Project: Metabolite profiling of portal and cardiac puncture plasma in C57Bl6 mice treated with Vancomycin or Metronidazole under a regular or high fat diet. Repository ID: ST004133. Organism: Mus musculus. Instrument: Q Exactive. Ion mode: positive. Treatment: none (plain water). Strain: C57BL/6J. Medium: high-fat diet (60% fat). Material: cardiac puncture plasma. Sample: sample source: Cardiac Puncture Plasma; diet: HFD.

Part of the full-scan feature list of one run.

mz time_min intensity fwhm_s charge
311.219 1.50 2.0e5 6 1
295.224 1.50 6.9e5 7 -
175.147 1.50 3.6e5 7 1
135.116 1.50 3.4e5 7 -
149.132 1.50 2.7e5 6 -
76.732 1.50 2.5e5 1 -
736.581 1.50 2.5e5 6 1
706.607 1.51 1.8e5 6 -
367.333 1.51 8.5e5 7 1
161.131 1.51 5.7e5 6 1
243.209 1.51 3.4e5 6 -
76.732 1.51 3.2e5 6 -
768.570 1.51 2.7e5 5 1
663.566 1.51 2.6e5 5 1
277.214 1.51 2.4e5 12 -
293.209 1.51 2.2e5 6 1
687.565 1.51 2.1e5 6 1
79.400 1.51 1.9e5 6 -
203.178 1.51 1.6e5 6 -
667.617 1.51 5.5e5 7 1
319.224 1.51 4.9e5 6 1
76.733 1.51 4.5e5 6 -
147.116 1.51 3.4e5 7 -
688.596 1.51 2.8e5 6 -
76.845 1.51 2.2e5 5 -
673.585 1.51 1.9e5 7 -
664.597 1.51 1.6e5 6 1
305.245 1.52 1.9e5 7 -
257.224 1.52 1.9e5 6 -
776.224 1.52 1.0e6 3 1
684.197 1.52 2.9e5 4 1
612.179 1.52 1.9e5 3 -
698.492 1.53 3.7e5 4 -
708.505 1.53 2.9e5 4 1
219.209 1.53 2.2e5 6 -
544.454 1.53 1.9e5 4 -
666.613 1.54 1.0e6 7 -
532.436 1.54 5.4e5 5 1
121.100 1.54 2.4e5 7 -
515.410 1.54 1.9e5 4 -
626.210 1.54 1.9e5 4 -
638.567 1.54 1.8e5 5 1
607.562 1.54 1.7e5 5 1
609.577 1.54 1.6e5 4 1
219.173 1.54 1.6e6 5 1
702.207 1.54 1.5e6 3 1
681.477 1.54 9.6e5 5 -
536.162 1.54 9.5e5 3 1
658.536 1.54 6.0e5 5 1
610.179 1.54 5.7e5 4 1
636.551 1.54 3.7e5 5 -
217.157 1.54 2.1e5 6 -
610.535 1.54 1.9e5 5 1
660.551 1.55 3.5e5 5 1
666.363 1.55 3.1e5 4 1
337.271 1.55 2.2e5 5 1
621.305 1.55 2.4e6 5 1
680.474 1.55 2.2e6 5 -
628.189 1.55 1.8e6 3 1
383.328 1.55 4.7e5 14 -
634.535 1.55 3.8e5 5 1
516.424 1.55 3.0e5 5 -
339.287 1.55 2.8e5 6 -
682.480 1.55 2.6e5 5 -
670.462 1.55 2.4e5 5 -
698.601 1.55 1.8e5 5 -
300.199 1.56 4.3e5 77 -
488.391 1.56 2.1e5 6 1
699.497 1.56 2.0e5 5 1
637.554 1.56 1.9e5 4 -
371.098 1.57 2.1e6 4 1
682.357 1.57 6.3e5 4 1
447.344 1.57 5.2e5 4 1
554.172 1.57 1.5e6 4 1
419.313 1.57 5.9e5 5 1
144.981 1.57 4.2e5 1 -
146.979 1.57 3.2e5 1 -
281.155 1.57 2.4e5 3 1
537.145 1.57 1.8e5 3 1
371.313 1.58 7.0e5 4 1
373.095 1.58 3.6e5 4 -
576.461 1.58 2.5e5 3 -
423.344 1.58 2.4e5 5 -
557.170 1.58 1.7e5 3 1
409.181 1.59 2.4e5 4 -
391.281 1.59 1.4e6 5 1
223.062 1.59 9.5e5 5 -
463.127 1.59 6.2e5 3 1
297.080 1.59 5.8e5 4 -
445.117 1.59 4.9e5 5 1
72.701 1.59 4.9e5 5 -
411.178 1.59 3.5e5 4 1
72.700 1.59 2.4e5 5 -
167.054 1.59 2.4e5 2 -
576.328 1.59 1.8e6 4 1
363.250 1.59 3.8e5 4 -
393.203 1.59 3.6e5 4 1
480.154 1.59 3.4e5 3 1
745.510 1.59 3.0e5 4 1
202.016 1.59 2.1e5 3 -
